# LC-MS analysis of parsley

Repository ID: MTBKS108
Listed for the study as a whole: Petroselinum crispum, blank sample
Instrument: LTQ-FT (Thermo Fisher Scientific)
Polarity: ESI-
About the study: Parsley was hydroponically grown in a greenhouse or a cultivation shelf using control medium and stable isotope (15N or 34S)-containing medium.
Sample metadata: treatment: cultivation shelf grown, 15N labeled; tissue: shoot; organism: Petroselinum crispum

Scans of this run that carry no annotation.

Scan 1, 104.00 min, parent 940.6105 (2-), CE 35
large (>40%): m/z 922.782
medium (10-40%): m/z 609.733, 654.378, 685.757, 686.776, 818.416, 837.833, 859.692, 894.726, 923.781, 924.693
small (<10%): m/z 545.931, 655.872, 708.656, 729.805, 771.038, 781.529, 836.241, 869.469, 878.993, 908.102, 921.904

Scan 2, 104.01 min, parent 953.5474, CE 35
large (>40%): m/z 535.502, 907.375
medium (10-40%): m/z 411.327, 458.548, 474.200, 493.993, 611.034, 652.544, 666.430, 699.572, 713.509, 808.680, 809.792, 835.855, 881.717, 885.745, 888.127, 908.536, 909.673, 916.702, 917.390, 921.648, 935.037
small (<10%): m/z 500.241, 710.169, 851.777, 867.883, 935.696

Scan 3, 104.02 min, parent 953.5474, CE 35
large (>40%): m/z 880.125, 918.798, 937.833
medium (10-40%): m/z 290.288, 338.266, 650.828, 655.182, 662.799, 699.673, 700.439, 732.302, 737.588, 738.563, 782.652, 909.844, 935.643, 936.659
small (<10%): m/z 624.414, 910.674

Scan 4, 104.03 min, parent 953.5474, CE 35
large (>40%): m/z 700.839, 701.660, 910.839, 911.470
medium (10-40%): m/z 675.511, 759.398, 835.105, 866.688, 878.494, 917.334, 922.178, 937.468, 939.938
small (<10%): m/z 621.776, 882.055, 912.280, 938.984

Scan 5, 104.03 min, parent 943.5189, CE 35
large (>40%): m/z 397.196, 657.267, 907.190
medium (10-40%): m/z 277.194, 379.218, 415.283, 629.166, 647.272, 675.244, 924.570, 925.639
small (<10%): m/z 295.105, 304.735, 907.883

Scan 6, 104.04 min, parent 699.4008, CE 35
large (>40%): m/z 667.420
medium (10-40%): m/z 311.156, 313.208, 623.583, 639.480, 649.422
small (<10%): m/z 257.194, 273.175, 283.246, 284.116, 285.175, 289.251, 299.225, 301.207, 327.113, 333.203, 343.226, 345.076, 355.236, 387.167, 622.630, 638.731, 640.549, 671.484, 681.510, 683.694

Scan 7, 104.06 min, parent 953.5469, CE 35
large (>40%): m/z 509.068, 647.654, 674.401, 696.392, 699.575, 907.311, 909.798
medium (10-40%): m/z 378.404, 477.474, 507.300, 569.710, 575.583, 613.373, 666.562, 695.736, 698.272, 701.366, 781.692, 852.649, 895.771, 908.774, 924.017
small (<10%): m/z 561.204, 603.589, 769.754, 771.136, 837.043, 934.553

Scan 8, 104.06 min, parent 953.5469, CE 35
large (>40%): m/z 699.698, 807.486, 935.602
medium (10-40%): m/z 520.441, 556.576, 646.931, 701.229, 754.752, 791.354, 792.533, 808.479, 868.279, 892.231, 924.209, 927.133, 936.402, 937.664
small (<10%): m/z 378.212

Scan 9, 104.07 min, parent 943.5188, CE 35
large (>40%): m/z 397.156, 657.260, 907.351
medium (10-40%): m/z 277.260, 379.192, 415.202, 629.259, 647.215, 675.259, 924.582, 925.711
small (<10%): m/z 656.603

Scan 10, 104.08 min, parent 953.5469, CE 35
large (>40%): m/z 699.718, 925.778, 937.537, 938.984
medium (10-40%): m/z 506.194, 507.444, 560.069, 601.712, 700.991, 739.641, 820.790, 868.080, 879.486, 891.907, 897.738, 910.717, 936.850, 940.013
small (<10%): m/z 295.090, 767.449, 769.835, 819.452, 911.407, 923.628

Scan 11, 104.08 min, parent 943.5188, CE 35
large (>40%): m/z 379.176, 397.268, 629.154, 657.252, 675.209, 907.247
medium (10-40%): m/z 277.318, 415.264, 647.260, 676.234, 908.339
small (<10%): m/z 278.164, 287.228, 379.933, 398.177, 416.274, 630.332, 648.361, 658.194, 925.690, 926.495

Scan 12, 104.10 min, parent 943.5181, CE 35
large (>40%): m/z 277.286, 379.215, 397.261, 629.239, 657.184, 907.254
medium (10-40%): m/z 415.326, 647.212, 675.269
small (<10%): m/z 323.253, 610.609, 869.654, 882.877, 924.619, 925.540

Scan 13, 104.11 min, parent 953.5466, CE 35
large (>40%): m/z 614.340, 825.936, 911.375, 939.050
medium (10-40%): m/z 441.427, 545.416, 599.502, 700.909, 803.955, 883.415, 908.358, 913.015, 918.429, 937.453, 938.128
small (<10%): m/z 879.654, 895.468, 914.627

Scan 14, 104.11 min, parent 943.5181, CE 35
large (>40%): m/z 379.204, 397.183, 629.209, 647.298, 657.151, 675.155, 907.339
medium (10-40%): m/z 277.216, 398.326, 415.182, 658.166, 676.286, 908.424
small (<10%): m/z 278.213, 287.078, 305.204, 380.211, 630.270, 648.307, 899.729, 925.611, 926.678

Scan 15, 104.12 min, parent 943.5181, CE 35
large (>40%): m/z 379.167, 397.192, 629.070, 657.279, 658.207, 881.154, 907.314, 908.314
medium (10-40%): m/z 277.246, 278.275, 380.215, 398.283, 399.302, 415.225, 630.207, 647.291, 648.273, 675.256, 676.218, 909.329, 926.416
small (<10%): m/z 287.264, 381.014, 416.258, 631.250, 659.166, 901.517, 927.700

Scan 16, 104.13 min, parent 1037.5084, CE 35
large (>40%): m/z 830.805, 956.692, 976.908, 1001.747
medium (10-40%): m/z 561.906, 614.308, 715.701, 783.416, 837.591, 841.572, 993.888, 1019.752
small (<10%): m/z 891.744

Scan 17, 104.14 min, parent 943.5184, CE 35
large (>40%): m/z 379.209, 397.273, 629.211, 657.251, 907.262
medium (10-40%): m/z 277.323, 415.301, 647.341, 675.195, 908.401, 925.560
small (<10%): m/z 278.100, 380.288, 398.343, 513.077, 630.404, 648.251, 658.261, 676.130, 899.439, 926.476

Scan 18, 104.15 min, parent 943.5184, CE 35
large (>40%): m/z 379.212, 397.285, 657.204, 881.048, 908.305
medium (10-40%): m/z 277.249, 278.283, 380.173, 398.216, 415.290, 629.215, 630.250, 647.219, 648.156, 658.289, 675.318, 676.266, 907.213, 909.413
small (<10%): m/z 399.250, 416.234, 631.225, 649.092, 659.287, 677.604, 900.953, 926.633, 927.477

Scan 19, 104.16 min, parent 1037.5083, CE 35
large (>40%): m/z 577.561, 890.546, 1001.493, 1018.716
medium (10-40%): m/z 621.819, 633.803, 635.192, 743.852
small (<10%): m/z 380.353

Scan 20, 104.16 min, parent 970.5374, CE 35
large (>40%): m/z 717.866, 781.573, 925.767, 951.726
medium (10-40%): m/z 325.190, 401.246, 560.208, 597.370, 658.321, 684.380, 727.071, 756.724, 759.768, 775.808, 915.481, 923.654, 924.799, 926.475, 931.019, 932.730, 952.571
small (<10%): m/z 398.407, 406.177, 503.344, 720.835, 755.034, 786.553, 787.252

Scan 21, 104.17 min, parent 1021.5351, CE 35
large (>40%): m/z 960.035, 1003.010
medium (10-40%): m/z 491.139, 676.723, 767.200, 953.794, 985.642

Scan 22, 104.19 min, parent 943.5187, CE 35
large (>40%): m/z 379.163, 380.168, 397.242, 398.284, 881.027, 908.321
medium (10-40%): m/z 277.271, 278.234, 415.266, 629.205, 630.177, 647.447, 657.100, 658.198, 674.888, 675.526, 676.304, 907.461, 909.332, 927.709
small (<10%): m/z 287.060, 301.055, 416.232, 631.164, 648.247, 659.469, 901.826, 926.595

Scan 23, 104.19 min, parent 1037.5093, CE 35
large (>40%): m/z 317.211, 478.383, 659.768, 841.722, 954.769, 1000.867, 1019.117
medium (10-40%): m/z 604.271, 740.730, 777.576, 978.980, 993.136

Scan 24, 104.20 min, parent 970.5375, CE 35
large (>40%): m/z 558.861, 584.303, 621.633, 788.769, 810.854, 865.803, 907.206, 919.502, 924.579, 926.925, 934.321, 951.497, 952.551
medium (10-40%): m/z 387.114, 496.274, 538.653, 569.647, 676.517, 753.277, 760.166, 803.835, 811.821, 823.307, 853.668, 856.445, 901.839, 909.360, 910.838

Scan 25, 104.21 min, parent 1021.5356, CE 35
large (>40%): m/z 801.579
medium (10-40%): m/z 445.314, 552.897, 579.362, 940.873, 1003.679, 1005.751

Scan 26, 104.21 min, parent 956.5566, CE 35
large (>40%): m/z 491.577, 701.880, 939.786
medium (10-40%): m/z 505.694, 563.528, 564.241, 594.609, 609.059, 626.573, 643.522, 691.510, 810.001, 838.852, 870.834, 882.393, 884.729, 902.092, 910.195, 912.609, 923.644, 938.768

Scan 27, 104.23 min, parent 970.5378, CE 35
large (>40%): m/z 614.321, 640.481, 793.114, 903.820, 923.636, 924.965, 926.471, 933.957, 952.768, 953.650
medium (10-40%): m/z 275.041, 345.062, 400.150, 507.401, 513.623, 553.540, 584.420, 585.344, 683.937, 706.547, 859.835, 898.176, 907.885, 909.370, 925.690, 930.005, 931.891, 951.701

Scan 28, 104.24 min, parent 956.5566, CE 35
large (>40%): m/z 901.657, 912.811, 938.351, 940.041
medium (10-40%): m/z 432.241, 594.708, 626.272, 631.693, 700.959, 701.719, 839.598, 920.763, 923.855, 924.898, 928.309, 936.910

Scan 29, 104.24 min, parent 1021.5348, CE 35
large (>40%): m/z 579.164, 1003.248
medium (10-40%): m/z 743.297, 761.657, 845.859, 915.463, 1003.986, 1017.010

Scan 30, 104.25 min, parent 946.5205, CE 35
large (>40%): m/z 379.282, 397.139, 908.339
medium (10-40%): m/z 277.309, 278.277, 380.109, 381.312, 398.203, 400.385, 415.077, 629.227, 630.338, 648.291, 649.308, 657.111, 658.129, 659.400, 675.217, 676.218, 881.939, 883.675, 907.380, 909.577, 910.474, 927.725
small (<10%): m/z 692.006, 928.595, 929.599

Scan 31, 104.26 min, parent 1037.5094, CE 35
large (>40%): m/z 600.522, 980.845, 1020.517
medium (10-40%): m/z 745.526, 978.728

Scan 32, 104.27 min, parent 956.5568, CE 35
large (>40%): m/z 626.480, 937.598, 938.628
medium (10-40%): m/z 571.387, 869.054, 890.776, 894.774, 911.931, 921.618, 928.197
small (<10%): m/z 826.448

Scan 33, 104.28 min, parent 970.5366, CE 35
large (>40%): m/z 558.514, 678.669, 798.921, 910.112, 924.935, 927.863, 952.744, 953.970
medium (10-40%): m/z 403.078, 565.081, 579.629, 659.309, 788.118, 822.512, 844.842, 853.524, 883.957, 917.186, 935.223
small (<10%): m/z 763.837

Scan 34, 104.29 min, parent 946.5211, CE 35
large (>40%): m/z 379.076, 397.166
medium (10-40%): m/z 277.306, 361.117, 380.211, 398.267, 399.284, 415.310, 629.199, 630.220, 631.169, 647.441, 648.251, 648.985, 657.259, 658.168, 659.211, 675.329, 676.224, 882.055, 907.323, 909.413, 927.749
small (<10%): m/z 287.098, 305.145, 326.323, 908.178, 928.701

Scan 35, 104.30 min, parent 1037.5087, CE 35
large (>40%): m/z 509.184, 600.858, 609.741, 702.759, 745.669, 795.792, 906.992
medium (10-40%): m/z 793.516, 1002.387

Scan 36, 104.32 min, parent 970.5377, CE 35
large (>40%): m/z 563.662, 580.186, 924.578, 925.636, 952.519, 953.145, 953.987, 957.055
medium (10-40%): m/z 507.234, 640.296, 685.902, 824.787, 890.536, 899.427, 912.005, 926.407
small (<10%): m/z 512.922, 715.385, 801.915, 914.302

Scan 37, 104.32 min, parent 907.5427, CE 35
large (>40%): m/z 379.159, 397.216, 629.068, 657.284
medium (10-40%): m/z 277.235, 647.281, 675.450, 850.890, 889.490
small (<10%): m/z 301.229, 305.234, 323.203, 415.054, 441.219, 459.509, 652.759, 658.310, 697.580, 817.024, 819.672, 828.702, 849.587, 861.531, 862.893, 872.304, 875.547, 888.617, 890.708

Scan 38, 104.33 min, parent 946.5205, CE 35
large (>40%): m/z 277.250, 379.157, 397.200, 629.127
medium (10-40%): m/z 323.075, 380.353, 398.117, 399.101, 415.177, 416.141, 630.265, 647.511, 657.249, 658.287, 675.202, 676.268, 677.375, 882.132, 907.504, 909.204, 927.606, 928.600
small (<10%): m/z 417.504, 630.991, 648.335, 659.401, 901.629, 908.445

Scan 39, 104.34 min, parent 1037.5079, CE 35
large (>40%): m/z 707.727, 833.666
medium (10-40%): m/z 877.948, 956.854

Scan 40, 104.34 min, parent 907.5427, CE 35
large (>40%): m/z 379.220, 397.243, 629.103, 630.137, 657.180, 658.031
medium (10-40%): m/z 278.229, 383.445, 647.038, 648.553, 675.315, 693.680, 714.681, 719.875, 861.555, 862.725, 871.692, 889.863
small (<10%): m/z 259.174, 277.281, 304.262, 361.334, 380.229, 519.369, 542.143, 635.790, 801.710, 893.549

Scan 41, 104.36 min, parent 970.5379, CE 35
large (>40%): m/z 501.256, 673.344, 678.038, 718.310, 910.223, 911.420, 924.593, 925.233, 927.176, 927.805, 936.253, 952.678
medium (10-40%): m/z 494.737, 525.372, 594.242, 633.711, 666.651, 733.677, 781.637, 809.322, 822.434, 866.977, 907.767, 933.401, 953.282, 954.100
small (<10%): m/z 499.191, 660.047

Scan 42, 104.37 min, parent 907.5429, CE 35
large (>40%): m/z 277.273, 379.120, 397.282, 629.384, 657.276
medium (10-40%): m/z 628.753, 647.467, 675.317, 805.497, 891.644
small (<10%): m/z 301.321, 304.966, 415.293, 521.496, 537.512, 561.101, 718.271, 761.776, 776.853, 789.015, 792.825, 819.552, 833.974, 861.400, 870.064, 888.782, 889.846, 892.274

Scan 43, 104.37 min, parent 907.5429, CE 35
large (>40%): m/z 277.318, 379.152, 397.243, 629.110, 657.157
medium (10-40%): m/z 278.340, 398.050, 630.023, 647.515, 658.116, 676.284, 775.959, 864.782, 890.039, 890.822
small (<10%): m/z 380.204, 513.221, 537.250, 596.365, 626.626, 630.661, 653.214, 675.155, 800.493, 845.763, 849.230, 863.431, 871.704

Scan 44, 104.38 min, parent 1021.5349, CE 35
large (>40%): m/z 579.180, 712.534, 831.351
medium (10-40%): m/z 439.323, 563.872, 818.411, 946.959, 977.933, 1003.307, 1004.237

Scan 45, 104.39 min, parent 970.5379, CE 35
large (>40%): m/z 954.652
medium (10-40%): m/z 501.494, 532.239, 564.809, 928.013, 953.698
small (<10%): m/z 865.605, 930.657, 940.832, 955.269

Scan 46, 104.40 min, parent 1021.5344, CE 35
large (>40%): m/z 579.449, 580.710, 725.675, 891.008, 1003.500
medium (10-40%): m/z 706.035, 1004.185

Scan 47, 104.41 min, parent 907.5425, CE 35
large (>40%): m/z 379.268, 629.169, 630.404, 657.271, 658.399
medium (10-40%): m/z 397.173, 590.409, 656.609, 675.109, 734.594, 861.756, 862.786, 864.013, 872.006, 876.490, 879.686, 890.064
small (<10%): m/z 277.346, 380.197, 398.374, 537.375, 643.886, 647.204, 648.243, 676.409, 786.029, 796.332, 822.655

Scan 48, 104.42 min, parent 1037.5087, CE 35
large (>40%): m/z 787.095
medium (10-40%): m/z 424.223, 708.900, 849.979, 951.592, 1021.670
small (<10%): m/z 727.240, 778.108, 893.875

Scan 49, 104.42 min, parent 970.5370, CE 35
large (>40%): m/z 918.776, 954.052, 954.729
medium (10-40%): m/z 423.798, 472.173, 521.459, 641.337, 694.507, 913.884, 925.861, 926.506, 928.286, 940.641
small (<10%): m/z 607.739, 656.401, 713.924, 868.017, 887.645, 919.676

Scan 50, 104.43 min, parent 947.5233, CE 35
large (>40%): m/z 397.201, 398.055, 399.337, 659.279, 676.337, 887.636, 909.386, 929.048, 929.885
medium (10-40%): m/z 277.710, 379.169, 380.070, 416.947, 442.339, 467.065, 567.664, 591.437, 630.129, 633.326, 649.339, 658.161, 686.081, 856.537, 871.635, 882.948, 891.654, 910.359, 911.162

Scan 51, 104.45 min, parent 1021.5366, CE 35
large (>40%): m/z 815.807, 937.574, 1004.456
medium (10-40%): m/z 557.279, 782.774, 849.568, 906.920, 1003.679
